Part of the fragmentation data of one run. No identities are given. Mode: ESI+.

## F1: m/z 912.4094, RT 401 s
- (184.0775 0.09)
- (342.2839 0.08)
- (385.0750 0.09)
- (386.0156 0.09)
- (518.3233 0.09)
- (603.2827 0.08)
- (614.1782 0.14)
- (616.1741 1.00)
- (617.1782 0.32)
- (618.1830 0.11)

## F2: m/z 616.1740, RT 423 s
- (89.0698 0.12)
- (293.2065 0.19)
- (325.2193 0.16)
- (334.2117 0.14)
- (367.7139 0.11)
- (557.1682 0.66)
- (558.1689 0.12)
- (559.1545 0.11)
- (614.1825 0.15)
- (616.1773 1.00)

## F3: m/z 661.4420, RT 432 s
- (184.0784 0.24)
- (317.2093 1.00)
- (318.2129 0.28)
- (349.2141 0.31)
- (350.2207 0.11)
- (365.1358 0.35)
- (365.2086 0.22)
- (366.1429 0.09)
- (366.2121 0.11)
- (367.2235 0.46)

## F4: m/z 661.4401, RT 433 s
- (184.0783 0.37)
- (317.2085 1.00)
- (318.2110 0.32)
- (349.2118 0.58)
- (365.1357 0.64)
- (365.2070 0.39)
- (366.1400 0.17)
- (366.2117 0.30)
- (367.2233 0.65)
- (389.2011 0.34)

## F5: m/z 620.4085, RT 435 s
- (183.2034 0.13)
- (184.0760 0.43)
- (185.1008 1.00)
- (283.0131 0.17)
- (349.2322 0.19)
- (354.8719 0.12)
- (576.4143 0.18)
- (577.4246 0.12)
- (617.1823 0.20)
- (618.1730 0.14)

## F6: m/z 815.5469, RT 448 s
- (104.1117 0.07)
- (155.0190 0.07)
- (184.0746 0.14)
- (209.0789 0.07)
- (301.1428 0.08)
- (371.9915 0.08)
- (537.3947 1.00)
- (538.3954 0.29)
- (539.3983 0.20)
- (546.3622 0.20)

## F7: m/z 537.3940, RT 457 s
- (127.0797 0.11)
- (133.1053 0.10)
- (165.0970 0.10)
- (186.9107 0.09)
- (218.1194 0.10)
- (221.0206 0.11)
- (281.2947 0.11)
- (385.2273 0.10)
- (417.1730 0.13)
- (537.3936 1.00)

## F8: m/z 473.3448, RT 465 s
- (158.0831 0.13)
- (162.8824 0.13)
- (195.0411 0.11)
- (195.1055 0.16)
- (251.1093 0.13)
- (288.8390 0.11)
- (322.2274 0.14)
- (387.1998 0.14)
- (471.3209 0.11)
- (473.3440 1.00)

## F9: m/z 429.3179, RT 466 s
- (98.0789 0.06)
- (133.0708 0.06)
- (165.0917 0.13)
- (202.9425 0.06)
- (205.1194 0.06)
- (223.1045 0.07)
- (283.2584 0.06)
- (324.3290 0.06)
- (325.3266 0.06)
- (429.3198 1.00)

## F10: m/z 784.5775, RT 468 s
- (119.1194 0.11)
- (160.0459 0.11)
- (184.0760 1.00)
- (185.0770 0.15)
- (282.2820 0.12)
- (321.2395 0.14)
- (466.2162 0.11)
- (489.2769 0.12)
- (599.4571 0.12)
- (782.5740 0.14)

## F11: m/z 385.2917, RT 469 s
- (85.0732 0.07)
- (161.1365 0.06)
- (165.0993 0.07)
- (182.1072 0.06)
- (184.0813 0.06)
- (203.1036 0.07)
- (324.3247 0.22)
- (381.3660 0.07)
- (383.2510 0.06)
- (385.2903 1.00)

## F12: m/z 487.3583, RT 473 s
- (125.0222 0.09)
- (150.0603 0.09)
- (193.0310 0.11)
- (194.1289 0.09)
- (234.9543 0.10)
- (242.8811 0.13)
- (262.9477 0.09)
- (384.2369 0.10)
- (425.1400 0.10)
- (487.3572 1.00)

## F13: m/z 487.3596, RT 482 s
- (179.0704 0.15)
- (184.0818 0.14)
- (205.1602 0.15)
- (216.9292 0.12)
- (247.0907 0.14)
- (258.1031 0.12)
- (319.1948 0.14)
- (337.1695 0.13)
- (371.1645 0.14)
- (487.3609 1.00)

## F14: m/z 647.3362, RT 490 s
- (184.0762 1.00)
- (184.1060 0.17)
- (185.0999 0.15)
- (343.2226 0.18)
- (347.1939 0.21)
- (348.1948 0.15)
- (358.2429 0.13)
- (377.2997 0.13)
- (644.8530 0.15)
- (647.3370 0.30)

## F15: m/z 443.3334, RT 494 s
- (95.0931 0.23)
- (107.0956 0.14)
- (136.0818 0.14)
- (147.1181 0.12)
- (157.0999 0.14)
- (163.1335 0.14)
- (184.8887 0.14)
- (346.1265 0.12)
- (425.3035 0.12)
- (443.3346 1.00)

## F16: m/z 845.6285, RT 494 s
- (140.0713 0.11)
- (184.0737 0.24)
- (297.1030 0.11)
- (331.2255 0.39)
- (333.2319 0.22)
- (509.2949 0.10)
- (537.3907 1.00)
- (538.3972 0.28)
- (539.3962 0.14)
- (662.6049 0.15)

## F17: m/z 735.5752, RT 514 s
- (184.0758 1.00)
- (185.0813 0.19)
- (215.1034 0.06)
- (350.2169 0.07)
- (371.2567 0.06)
- (378.3049 0.06)
- (379.2820 0.69)
- (380.2868 0.24)
- (380.3391 0.07)
- (443.3072 0.07)

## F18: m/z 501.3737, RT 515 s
- (168.1553 0.11)
- (169.0535 0.13)
- (171.0442 0.11)
- (195.0677 0.12)
- (206.2005 0.11)
- (239.1163 0.11)
- (256.2635 0.12)
- (321.1970 0.13)
- (323.1915 0.11)
- (501.3748 1.00)

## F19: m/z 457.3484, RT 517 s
- (103.0596 0.07)
- (103.8582 0.07)
- (109.1064 0.08)
- (131.0903 0.07)
- (134.1046 0.06)
- (187.1064 0.07)
- (209.1309 0.07)
- (300.7014 0.06)
- (454.4077 0.07)
- (457.3502 1.00)

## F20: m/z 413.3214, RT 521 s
- (58.0766 0.08)
- (102.0642 0.09)
- (123.0915 0.12)
- (140.0666 0.08)
- (162.0816 0.07)
- (186.0067 0.08)
- (214.1917 0.07)
- (332.1870 0.07)
- (359.2928 0.07)
- (413.3216 1.00)

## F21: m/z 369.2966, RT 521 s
- (105.0714 0.13)
- (107.0939 0.12)
- (110.1114 0.10)
- (124.0964 0.13)
- (143.0939 0.10)
- (184.0734 0.12)
- (268.2580 0.18)
- (324.3349 0.27)
- (341.2400 0.12)
- (369.2967 1.00)

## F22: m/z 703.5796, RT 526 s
- (89.0662 0.09)
- (124.1348 0.12)
- (163.1744 0.11)
- (166.0946 0.11)
- (184.0760 1.00)
- (351.2716 0.11)
- (359.1917 0.10)
- (537.3953 0.10)
- (576.3625 0.10)
- (700.4222 0.10)

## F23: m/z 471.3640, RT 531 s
- (119.0914 0.13)
- (164.9218 0.15)
- (191.1110 0.10)
- (204.1876 0.11)
- (241.1217 0.16)
- (255.1131 0.12)
- (287.2604 0.10)
- (345.2215 0.10)
- (365.1649 0.10)
- (471.3630 1.00)

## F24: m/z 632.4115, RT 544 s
- (69.9651 0.14)
- (99.0517 0.13)
- (251.1013 0.14)
- (280.1589 0.14)
- (408.1576 0.16)
- (460.2704 0.19)
- (520.2819 0.20)
- (572.3947 0.14)
- (630.3987 0.18)
- (632.4134 1.00)

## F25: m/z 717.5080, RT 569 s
- (117.0981 0.56)
- (175.1387 0.21)
- (184.0765 0.32)
- (186.1216 0.43)
- (233.1757 0.25)
- (302.2095 0.25)
- (574.4863 0.24)
- (575.5001 0.42)
- (577.5170 1.00)
- (578.5222 0.38)

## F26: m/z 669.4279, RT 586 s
- (87.0525 0.18)
- (145.0933 0.17)
- (200.1181 0.29)
- (203.1304 0.24)
- (229.1506 0.26)
- (258.1564 0.20)
- (317.9135 0.17)
- (501.9910 0.17)
- (667.4507 0.30)
- (669.4286 1.00)

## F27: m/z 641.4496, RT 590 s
- (234.1508 0.20)
- (293.1682 0.21)
- (294.1741 0.24)
- (317.1884 0.26)
- (335.1990 0.27)
- (477.3163 1.00)
- (478.3199 0.46)
- (479.3142 0.24)
- (639.4007 0.29)
- (641.4517 0.69)

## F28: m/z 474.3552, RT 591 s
- (93.0776 0.06)
- (135.0478 0.06)
- (139.0828 0.06)
- (232.1293 0.06)
- (250.1060 0.07)
- (361.8448 0.06)
- (362.2328 0.23)
- (363.2297 0.07)
- (472.3412 0.06)
- (474.3540 1.00)

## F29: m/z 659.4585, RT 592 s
- (316.1477 0.09)
- (334.1246 0.12)
- (465.3311 0.14)
- (488.3152 0.13)
- (495.2523 0.11)
- (547.3344 0.13)
- (577.4696 0.11)
- (599.4387 0.14)
- (600.4351 0.12)
- (659.4625 1.00)

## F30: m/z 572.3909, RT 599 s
- (175.1105 0.25)
- (202.1249 0.32)
- (230.1187 0.18)
- (248.1302 0.40)
- (249.1288 0.26)
- (266.1451 0.19)
- (289.1296 0.22)
- (400.2389 0.26)
- (460.2709 0.20)
- (572.3884 1.00)

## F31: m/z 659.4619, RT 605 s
- (133.0913 0.12)
- (274.1360 0.14)
- (353.2131 0.12)
- (439.2003 0.32)
- (495.2636 0.76)
- (551.3259 1.00)
- (577.4553 0.12)
- (600.4403 0.13)
- (607.3867 0.43)
- (659.4618 0.47)

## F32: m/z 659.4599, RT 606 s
- (381.2781 0.15)
- (383.1453 0.14)
- (439.2030 0.39)
- (495.2654 0.94)
- (547.3351 0.17)
- (551.3260 1.00)
- (600.4439 0.13)
- (607.3849 0.49)
- (657.5027 0.14)
- (659.4601 0.60)

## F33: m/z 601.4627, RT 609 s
- (87.0499 0.07)
- (188.9159 0.08)
- (219.0977 0.09)
- (220.0697 0.09)
- (228.2326 0.08)
- (254.8333 0.09)
- (286.2130 0.09)
- (399.2849 0.08)
- (436.2361 0.09)
- (601.4615 1.00)

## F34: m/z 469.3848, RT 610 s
- (109.1084 0.11)
- (134.0930 0.09)
- (137.0996 0.10)
- (244.1278 0.10)
- (349.8903 0.10)
- (400.3026 0.11)
- (412.2300 0.09)
- (413.2356 0.09)
- (467.5329 0.08)
- (469.3859 1.00)

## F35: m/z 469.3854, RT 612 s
- (105.0814 0.03)
- (121.1106 0.04)
- (139.1812 0.04)
- (162.9129 0.04)
- (177.1312 0.03)
- (197.1957 0.04)
- (229.1437 0.04)
- (339.1395 0.04)
- (394.2963 0.03)
- (469.3856 1.00)

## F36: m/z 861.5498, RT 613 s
- (415.1751 0.81)
- (416.1772 0.18)
- (471.2369 1.00)
- (527.2991 0.59)
- (528.3000 0.28)
- (563.2328 0.25)
- (564.2364 0.21)
- (581.2423 0.35)
- (637.2977 0.25)
- (675.3516 0.25)

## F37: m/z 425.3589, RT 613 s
- (95.0903 0.07)
- (123.1292 0.07)
- (184.0817 0.06)
- (190.9021 0.05)
- (201.1060 0.05)
- (221.1980 0.06)
- (234.8142 0.06)
- (295.1604 0.06)
- (423.1393 0.05)
- (425.3582 1.00)

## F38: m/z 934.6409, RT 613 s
- (527.3041 1.00)
- (528.3024 0.49)
- (581.2349 0.50)
- (637.2975 0.31)
- (638.3017 0.32)
- (639.4189 0.34)
- (693.3627 0.64)
- (694.3676 0.35)
- (749.4261 0.63)
- (750.4401 0.34)

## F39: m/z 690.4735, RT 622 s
- (157.1268 0.08)
- (204.1535 0.09)
- (235.1600 0.13)
- (308.1513 0.07)
- (325.1668 0.06)
- (655.4464 0.06)
- (686.4503 0.09)
- (687.4498 0.19)
- (688.4763 1.00)
- (690.4774 0.31)

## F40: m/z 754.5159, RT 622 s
- (87.0512 0.34)
- (175.1344 0.17)
- (184.0762 1.00)
- (200.1215 0.44)
- (203.1304 0.27)
- (205.2570 0.13)
- (229.1465 0.31)
- (258.1606 0.13)
- (261.1711 0.24)
- (754.5048 0.21)

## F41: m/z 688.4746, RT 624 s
- (244.1310 0.13)
- (251.0927 0.22)
- (308.1496 0.24)
- (309.1567 0.13)
- (628.4538 0.12)
- (629.4536 0.17)
- (632.4455 0.11)
- (685.4326 0.31)
- (686.4506 0.32)
- (688.4723 1.00)

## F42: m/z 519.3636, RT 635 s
- (133.1004 0.13)
- (254.2402 0.12)
- (286.8118 0.13)
- (371.2325 0.14)
- (407.2318 0.16)
- (408.2386 0.23)
- (481.3421 0.12)
- (517.3279 0.24)
- (517.3621 0.16)
- (519.3629 1.00)

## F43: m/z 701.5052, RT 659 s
- (264.2739 0.25)
- (283.2840 0.17)
- (307.2398 0.16)
- (386.2876 0.18)
- (394.2474 0.15)
- (407.3076 0.17)
- (438.2801 0.17)
- (698.4844 0.14)
- (699.5957 0.23)
- (701.5000 1.00)

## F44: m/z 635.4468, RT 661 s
- (156.9179 0.14)
- (169.1593 0.17)
- (173.0777 0.14)
- (264.2627 0.19)
- (412.1974 0.14)
- (469.2986 0.15)
- (521.3131 0.21)
- (523.3271 0.52)
- (633.4290 0.46)
- (635.4470 1.00)

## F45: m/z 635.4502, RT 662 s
- (109.1066 0.10)
- (156.0954 0.10)
- (250.2537 0.19)
- (343.1788 0.09)
- (466.2519 0.09)
- (521.3091 0.12)
- (524.3225 0.14)
- (632.4069 0.13)
- (633.4299 0.16)
- (635.4471 1.00)

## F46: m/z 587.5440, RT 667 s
- (107.0955 0.11)
- (193.0141 0.08)
- (218.9241 0.10)
- (249.1504 0.08)
- (327.1089 0.09)
- (335.1825 0.09)
- (397.3132 0.09)
- (491.4513 0.10)
- (584.3199 0.09)
- (587.5481 1.00)

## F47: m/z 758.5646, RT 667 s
- (105.0811 0.17)
- (117.0996 0.17)
- (125.9081 0.17)
- (184.0773 1.00)
- (185.0796 0.26)
- (281.0515 0.16)
- (360.0288 0.20)
- (415.0448 0.18)
- (529.3069 0.16)
- (756.4990 0.18)

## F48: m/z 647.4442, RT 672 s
- (167.0721 0.20)
- (211.0603 0.19)
- (229.0683 0.21)
- (264.2686 0.75)
- (265.2740 0.25)
- (286.1381 0.16)
- (630.6115 0.22)
- (645.4114 0.16)
- (645.4812 0.18)
- (647.4474 1.00)

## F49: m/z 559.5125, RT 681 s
- (87.0535 0.15)
- (125.1019 0.15)
- (135.1187 0.14)
- (207.0315 0.14)
- (300.1667 0.19)
- (432.9620 0.16)
- (437.1912 0.15)
- (515.3221 0.34)
- (516.4428 0.14)
- (559.5133 1.00)

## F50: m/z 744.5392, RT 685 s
- (135.0086 0.11)
- (212.8934 0.11)
- (215.1540 0.11)
- (216.9234 0.10)
- (233.1725 0.13)
- (269.1037 0.11)
- (273.1336 0.11)
- (308.1488 0.22)
- (742.5211 0.29)
- (744.5347 1.00)

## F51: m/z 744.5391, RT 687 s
- (186.1264 0.10)
- (222.1334 0.11)
- (229.0357 0.11)
- (281.0317 0.11)
- (290.9548 0.11)
- (308.1601 0.11)
- (414.2594 0.11)
- (603.5353 0.12)
- (686.5114 0.11)
- (744.5383 1.00)

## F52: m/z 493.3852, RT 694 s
- (175.0029 0.13)
- (269.1419 0.19)
- (287.1762 0.14)
- (381.2592 1.00)
- (382.2707 0.33)
- (383.2687 0.21)
- (389.3036 0.15)
- (408.7939 0.15)
- (491.3207 0.14)
- (493.3860 0.70)

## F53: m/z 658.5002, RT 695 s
- (107.9697 0.17)
- (216.9283 0.23)
- (225.0780 0.28)
- (437.2133 0.19)
- (544.3599 0.40)
- (545.3668 0.18)
- (546.3735 0.40)
- (591.5176 0.17)
- (656.4830 1.00)
- (658.4976 0.98)

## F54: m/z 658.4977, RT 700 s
- (225.0760 0.06)
- (317.2609 0.06)
- (434.2480 0.14)
- (489.3164 0.14)
- (546.3722 0.15)
- (546.4519 0.06)
- (547.3782 0.09)
- (656.4872 0.09)
- (656.4944 0.09)
- (658.5005 1.00)

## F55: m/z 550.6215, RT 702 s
- (124.0966 0.19)
- (191.0277 0.13)
- (207.0999 0.14)
- (221.0729 0.14)
- (305.1494 0.18)
- (309.3199 0.14)
- (356.8919 0.14)
- (373.1454 0.14)
- (385.1661 0.15)
- (550.6249 1.00)

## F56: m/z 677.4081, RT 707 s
- (107.9781 0.14)
- (198.8661 0.15)
- (235.0249 0.15)
- (262.0335 0.14)
- (262.1140 0.14)
- (288.1340 0.18)
- (288.9478 0.14)
- (337.9004 0.14)
- (607.4036 0.16)
- (677.4144 1.00)

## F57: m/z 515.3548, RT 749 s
- (147.0179 0.15)
- (150.1385 0.14)
- (204.9839 0.15)
- (213.0154 0.15)
- (283.2604 0.20)
- (287.1596 0.15)
- (400.1603 0.15)
- (512.4973 0.20)
- (513.4183 0.18)
- (515.3538 1.00)

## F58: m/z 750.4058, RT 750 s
- (87.0553 0.16)
- (148.0409 0.18)
- (204.0706 0.15)
- (399.3044 0.16)
- (410.8462 0.15)
- (521.3058 0.16)
- (709.3751 1.00)
- (710.3871 0.41)
- (711.3773 0.47)
- (712.3826 0.18)

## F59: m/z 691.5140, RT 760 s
- (158.9670 0.14)
- (226.9440 0.18)
- (324.1688 0.14)
- (351.7233 0.14)
- (447.6585 0.14)
- (465.2527 0.14)
- (588.9205 0.14)
- (689.4362 0.20)
- (689.5052 0.33)
- (691.5158 1.00)

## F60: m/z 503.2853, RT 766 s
- (123.0501 0.22)
- (123.9514 0.19)
- (203.0676 0.22)
- (270.9670 0.18)
- (357.1798 0.18)
- (375.9987 0.23)
- (417.0483 0.20)
- (457.2766 0.49)
- (501.4249 0.18)
- (503.2834 1.00)

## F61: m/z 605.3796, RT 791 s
- (90.0952 0.08)
- (135.0086 0.09)
- (200.9593 0.19)
- (293.0471 0.09)
- (440.0361 0.08)
- (537.3942 1.00)
- (538.3976 0.42)
- (539.3909 0.16)
- (603.2949 0.08)
- (603.4133 0.08)

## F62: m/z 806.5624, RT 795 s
- (117.1576 0.07)
- (184.0759 1.00)
- (185.0765 0.06)
- (336.8365 0.06)
- (436.8505 0.06)
- (464.9848 0.06)
- (537.4055 0.11)
- (625.5164 0.06)
- (793.8352 0.06)
- (806.5663 0.15)

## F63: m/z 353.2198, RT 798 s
- (107.0662 0.15)
- (124.0943 0.40)
- (125.0953 0.16)
- (133.8334 0.15)
- (148.0915 0.83)
- (172.0912 0.13)
- (216.1192 0.14)
- (230.1409 1.00)
- (231.1192 0.18)
- (254.1481 0.17)

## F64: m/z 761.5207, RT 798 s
- (82.9530 0.08)
- (164.0136 0.07)
- (184.0760 1.00)
- (185.0796 0.13)
- (215.1414 0.08)
- (247.1194 0.58)
- (248.1218 0.14)
- (470.8300 0.08)
- (537.3925 0.25)
- (537.5353 0.08)

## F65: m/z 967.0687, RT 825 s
- (214.9224 0.10)
- (252.9776 0.11)
- (334.8518 0.10)
- (560.1331 0.16)
- (790.2452 0.11)
- (860.4258 0.10)
- (885.5807 0.13)
- (918.4570 0.10)
- (922.0102 1.00)
- (923.0070 0.43)

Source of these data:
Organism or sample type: Mus musculus
Acquired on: maXis
Run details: genotype: germ free; health: healthy; method: extraction ethanol-water (9:1); C18 positive ESI; extract: ethanol-water (9:1); sex: female
Project: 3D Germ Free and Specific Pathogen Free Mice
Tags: mouse
